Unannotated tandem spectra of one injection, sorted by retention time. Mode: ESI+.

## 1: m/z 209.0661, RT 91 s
209.064,100.0 136.014,85.2 192.040,80.4 110.033,67.9 153.039,63.1 148.052,27.7 133.078,17.5 81.009,17.0 122.030,10.5 70.069,9.0 135.089,8.8 108.022,7.2 165.067,6.5 131.062,5.8 166.066,5.7 82.041,5.2 163.103,4.8 147.088,4.6

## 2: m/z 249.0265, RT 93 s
159.090,100.0 131.000,94.4 98.974,91.5 138.968,86.0 187.073,69.4 56.967,64.6 156.977,63.6 155.070,55.3 110.976,53.5 145.073,53.5 98.063,50.2 114.948,40.8 94.067,36.9 143.056,34.1 143.062,34.1 159.051,24.0 157.082,23.8 66.987,23.4

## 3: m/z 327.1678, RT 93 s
121.065,100.0 138.092,20.0 327.170,19.2 206.045,13.5 122.068,8.8 134.028,8.2 309.150,6.6 103.054,5.7 88.022,5.7 152.063,5.7 93.073,5.0 309.168,4.8 91.053,4.0 77.042,3.8 127.088,3.8 98.987,3.7 208.066,3.6 151.983,3.6

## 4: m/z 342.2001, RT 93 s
121.064,100.0 205.115,30.8 159.110,29.0 324.124,21.8 138.089,18.1 122.068,17.7 118.085,17.6 60.048,12.5 103.052,10.0 72.083,7.7 93.071,6.6 187.108,4.6 180.082,4.6 212.087,4.4 91.058,4.3 77.036,4.0 126.056,2.5 55.057,2.2

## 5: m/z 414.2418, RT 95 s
121.064,100.0 129.099,44.3 130.106,32.6 259.148,28.4 122.068,28.0 157.095,22.1 86.097,18.7 158.096,18.1 72.084,17.2 138.086,12.3 276.149,10.9 276.096,10.9 103.052,10.0 258.135,9.5 213.116,8.6 396.157,7.8 139.098,7.7 277.160,7.6

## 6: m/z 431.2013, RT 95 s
138.055,100.0 121.064,88.9 276.108,73.5 186.075,44.6 294.112,26.7 168.064,25.7 138.090,19.5 144.065,16.5 294.126,13.0 126.058,12.5 413.152,11.8 431.196,9.0 103.057,8.1 84.048,6.6 122.068,5.3 208.088,5.2 96.045,5.0 293.103,5.0

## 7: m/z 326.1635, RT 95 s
308.149,100.0 121.065,73.7 290.135,29.8 178.086,17.5 77.041,13.7 280.125,13.4 138.089,12.9 164.070,10.3 234.103,8.4 103.059,7.0 164.083,7.0 178.020,6.8 236.091,6.7 216.101,6.4 145.078,6.2 143.127,6.1 119.055,6.0 142.125,5.7

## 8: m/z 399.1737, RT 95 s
121.065,100.0 138.091,37.3 399.174,27.6 275.077,7.2 190.984,6.0 93.072,5.9 91.057,5.8 262.087,5.6 219.125,5.1 262.117,4.7 103.057,4.1 244.073,4.1 185.089,3.9 171.091,3.8 207.022,3.8 381.176,3.4 131.003,3.3 190.997,3.2

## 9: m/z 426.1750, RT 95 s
121.065,100.0 138.090,25.6 72.083,16.3 289.141,13.4 214.110,11.5 93.070,6.2 426.179,5.4 289.092,5.0 129.107,4.6 175.105,4.6 382.164,4.6 264.128,4.3 186.121,4.0 77.039,3.6 226.118,3.5 70.072,3.4 290.094,3.0 103.053,3.0

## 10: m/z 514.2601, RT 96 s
400.216,100.0 514.266,72.3 425.213,53.2 129.102,23.6 218.148,20.1 84.082,19.8 408.184,11.3 332.193,11.0 380.188,9.1 496.250,8.4 198.118,6.6 311.177,6.0 469.256,5.9 201.120,5.8 121.069,5.4 183.075,5.2 382.205,4.7 329.180,4.6

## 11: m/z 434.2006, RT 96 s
121.063,100.0 86.097,20.2 138.090,18.6 189.127,14.7 157.100,11.7 416.151,11.4 72.084,9.5 390.176,8.3 272.131,7.7 398.147,7.4 129.098,7.4 352.167,7.0 340.116,6.9 272.108,6.1 243.075,5.8 200.062,5.3 103.057,5.2 174.093,4.9

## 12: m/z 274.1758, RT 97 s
72.083,100.0 171.149,29.7 55.057,18.8 175.107,11.3 143.083,3.6 199.141,3.5 57.059,3.1 132.103,2.4 86.098,2.4 56.054,2.2 157.074,2.0

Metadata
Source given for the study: vinegar
Mass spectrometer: Agilent 5977B,  TripleTOF5600
Material: commercial vinegar
Project: Comprehensive Metabolomic Comparison of Five Cereal Vinegars Using Non-Targeted and Chemical Isotope Labeling LC-MS Analysis
